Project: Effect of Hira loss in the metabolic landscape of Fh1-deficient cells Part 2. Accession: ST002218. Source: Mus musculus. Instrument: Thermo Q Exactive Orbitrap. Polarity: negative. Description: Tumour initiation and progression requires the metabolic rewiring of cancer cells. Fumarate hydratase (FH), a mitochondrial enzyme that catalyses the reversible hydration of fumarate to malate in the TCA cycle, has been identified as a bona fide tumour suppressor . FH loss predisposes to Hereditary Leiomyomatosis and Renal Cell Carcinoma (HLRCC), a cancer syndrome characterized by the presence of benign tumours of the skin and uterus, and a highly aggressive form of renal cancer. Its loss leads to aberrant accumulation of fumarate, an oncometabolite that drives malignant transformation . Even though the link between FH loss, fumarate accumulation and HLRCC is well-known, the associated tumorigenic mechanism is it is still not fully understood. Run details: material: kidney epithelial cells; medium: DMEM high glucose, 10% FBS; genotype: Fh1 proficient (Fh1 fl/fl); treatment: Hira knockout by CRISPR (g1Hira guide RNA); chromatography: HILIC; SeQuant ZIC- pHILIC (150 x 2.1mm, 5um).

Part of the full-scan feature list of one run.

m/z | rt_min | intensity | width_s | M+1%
436.159 | 9.72 | 4.1e5 | 12 | -
637.196 | 9.72 | 2.7e5 | 9 | -
215.093 | 9.72 | 2.1e5 | 71 | -
201.077 | 9.72 | 1.9e5 | 33 | -
304.061 | 9.72 | 1.8e5 | 11 | -
511.161 | 9.72 | 1.7e5 | 7 | -
215.056 | 9.72 | 1.6e5 | 59 | -
123.997 | 9.72 | 1.3e5 | 9 | -
211.134 | 9.72 | 1.3e5 | 65 | -
465.198 | 9.72 | 1.1e5 | 6 | -
189.040 | 9.72 | 8.3e4 | 34 | -
183.139 | 9.72 | 8.1e4 | 26 | -
321.050 | 9.72 | 8.0e4 | 9 | -
202.083 | 9.74 | 3.3e5 | 16 | -
348.088 | 9.74 | 3.0e5 | 10 | -
364.092 | 9.74 | 2.3e5 | 15 | -
277.059 | 9.74 | 2.2e5 | 14 | -
328.117 | 9.74 | 2.0e5 | 11 | -
329.125 | 9.74 | 1.7e5 | 55 | -
90.028 | 9.74 | 1.2e5 | 10 | -
78.959 | 9.74 | 1.2e5 | 13 | -
255.077 | 9.74 | 1.1e5 | 5 | -
692.244 | 9.74 | 1.1e5 | 4 | -
89.038 | 9.74 | 1.0e5 | 9 | -
763.229 | 9.74 | 8.6e4 | 10 | -
245.103 | 9.74 | 8.1e4 | 20 | -
73.030 | 9.76 | 8.5e5 | 10 | -
341.150 | 9.76 | 3.4e5 | 16 | -
188.093 | 9.76 | 3.4e5 | 17 | -
643.250 | 9.76 | 2.5e5 | 9 | -
189.077 | 9.76 | 2.3e5 | 34 | -
152.996 | 9.76 | 1.7e5 | 13 | -
292.073 | 9.76 | 1.5e5 | 14 | -
226.109 | 9.76 | 1.5e5 | 34 | -
111.009 | 9.76 | 1.3e5 | 46 | -
219.164 | 9.76 | 1.2e5 | 70 | -
768.265 | 9.76 | 9.2e4 | 11 | -
153.072 | 9.76 | 8.8e4 | 40 | -
223.109 | 9.76 | 7.5e4 | 9 | -
262.145 | 9.76 | 7.5e4 | 31 | -
